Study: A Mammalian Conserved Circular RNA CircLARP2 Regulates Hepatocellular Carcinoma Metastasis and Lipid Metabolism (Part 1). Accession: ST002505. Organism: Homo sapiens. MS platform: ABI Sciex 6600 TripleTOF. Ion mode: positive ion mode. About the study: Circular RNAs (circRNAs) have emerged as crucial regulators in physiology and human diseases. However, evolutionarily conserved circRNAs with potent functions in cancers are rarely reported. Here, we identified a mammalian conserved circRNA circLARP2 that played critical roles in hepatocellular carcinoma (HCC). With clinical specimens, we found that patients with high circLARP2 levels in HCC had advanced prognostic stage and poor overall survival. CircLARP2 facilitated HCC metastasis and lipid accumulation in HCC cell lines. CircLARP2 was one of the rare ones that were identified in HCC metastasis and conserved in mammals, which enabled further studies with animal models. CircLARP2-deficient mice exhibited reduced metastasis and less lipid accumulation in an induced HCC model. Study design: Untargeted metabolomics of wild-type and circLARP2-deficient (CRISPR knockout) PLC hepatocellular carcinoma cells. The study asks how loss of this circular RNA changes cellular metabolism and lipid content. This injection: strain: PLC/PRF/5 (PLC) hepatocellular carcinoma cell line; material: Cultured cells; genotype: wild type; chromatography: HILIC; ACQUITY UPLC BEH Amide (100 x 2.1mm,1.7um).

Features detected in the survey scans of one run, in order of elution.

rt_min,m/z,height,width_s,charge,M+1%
1.46,157.076,4.1e3,11,-,-
1.46,701.557,2.5e3,9,-,-
1.47,203.102,1.0e4,11,-,-
1.47,334.293,9.3e3,9,1,18
1.49,122.059,3.0e3,18,-,-
1.49,704.519,2.4e3,11,-,-
1.52,284.330,1.0e4,14,1,23
1.53,233.172,4.0e3,92,-,-
1.53,393.206,3.4e3,20,1,23
1.53,300.292,3.1e3,6,-,-
1.53,207.123,2.8e3,59,-,-
1.53,220.218,2.7e3,13,-,-
1.55,108.054,3.5e3,56,-,-
1.59,406.351,5.2e3,10,1,27
1.59,297.174,2.8e3,14,-,-
1.59,256.264,2.7e3,4,-,-
1.59,288.254,2.4e3,29,-,-
1.61,250.092,1.1e4,13,-,-
1.62,513.530,4.6e3,8,1,43
1.63,163.042,4.6e3,16,-,-
1.63,314.091,2.6e3,15,1,36
1.63,453.206,2.3e3,9,-,-
1.65,306.263,1.8e4,18,1,24
1.65,145.075,5.7e3,60,-,-
1.65,119.035,2.8e3,12,-,-
1.65,288.249,2.8e3,12,-,-
1.65,437.233,2.7e3,9,-,-
1.66,415.251,1.0e4,20,1,28
1.66,485.500,8.6e3,8,1,38
1.66,84.044,5.6e3,16,-,-
1.66,486.501,3.9e3,5,-,-
1.66,270.315,3.4e3,12,-,-
1.66,818.602,2.6e3,8,-,-
1.68,61.039,1.6e4,10,-,-
1.69,359.134,3.2e3,10,-,-
1.70,173.070,5.4e3,43,-,-
1.70,272.295,3.1e3,10,-,-
1.70,457.471,3.1e3,8,1,35
1.70,774.538,2.4e3,25,-,-
1.73,161.091,1.5e4,15,-,-
1.73,346.329,3.4e3,6,-,-
1.74,218.091,8.4e3,42,-,-
1.75,746.599,6.0e3,5,-,-
1.75,148.038,5.8e3,67,-,-
1.75,125.069,2.4e3,26,-,-
1.75,147.055,2.4e3,43,-,-
1.76,175.086,8.3e3,58,-,-
1.76,339.343,5.8e3,55,-,-
1.76,330.244,3.9e3,22,1,24
1.76,260.220,2.8e3,13,-,-
1.77,244.262,7.9e3,8,-,-
1.77,818.599,2.9e3,29,-,-
1.77,577.513,2.4e3,13,-,-
1.78,459.277,5.0e3,13,-,-
1.81,130.064,1.7e4,66,1,13
1.81,153.073,5.5e3,29,-,-
1.81,74.059,4.5e3,11,-,-
1.81,627.528,2.3e3,26,-,-
1.82,267.143,9.0e3,22,1,19
1.82,214.252,4.9e3,8,1,20
1.83,246.205,9.2e3,11,1,19
1.83,284.328,4.3e3,8,-,-
1.84,134.059,1.9e4,31,1,11
1.84,350.287,3.3e3,6,1,26
1.85,263.241,5.3e3,11,-,-
1.87,300.288,2.0e4,6,1,25
1.87,348.308,3.1e3,8,1,26
1.89,368.422,4.7e3,7,1,24
1.89,157.075,3.5e3,47,-,-
1.90,280.262,8.7e3,7,1,20
1.90,298.273,2.2e3,7,-,-
1.92,244.190,7.0e3,11,1,18
1.92,266.171,4.7e3,11,-,-
1.92,503.303,3.3e3,9,1,20
1.92,268.262,2.9e3,8,-,-
1.92,208.167,2.9e3,14,-,-
1.92,627.532,2.6e3,12,-,-
1.93,520.329,1.9e4,11,1,28
1.93,304.299,1.1e4,4,1,20
1.94,312.361,1.3e4,5,1,25
1.95,254.247,5.2e3,7,1,14
1.95,832.579,3.4e3,23,-,-
1.96,834.591,3.4e3,24,-,-
1.97,490.455,2.3e3,5,-,-
2.01,501.496,2.9e3,5,-,-
2.03,772.584,8.4e3,17,1,54
2.03,789.613,6.3e3,20,-,-
2.03,400.339,5.3e3,38,-,-
2.03,298.346,2.4e3,6,-,-
2.04,564.355,1.3e4,10,1,25
2.04,124.086,7.0e3,54,-,-
2.07,208.117,2.9e3,22,-,-
2.07,426.354,2.6e3,50,-,-
2.07,235.209,2.3e3,10,-,-
2.08,789.608,6.7e3,16,-,-
2.10,730.534,9.0e3,14,-,-
2.10,748.579,3.9e3,6,1,34
2.11,754.531,1.1e4,18,1,43
2.11,292.180,6.3e3,6,1,24
2.11,690.540,3.4e3,20,-,-
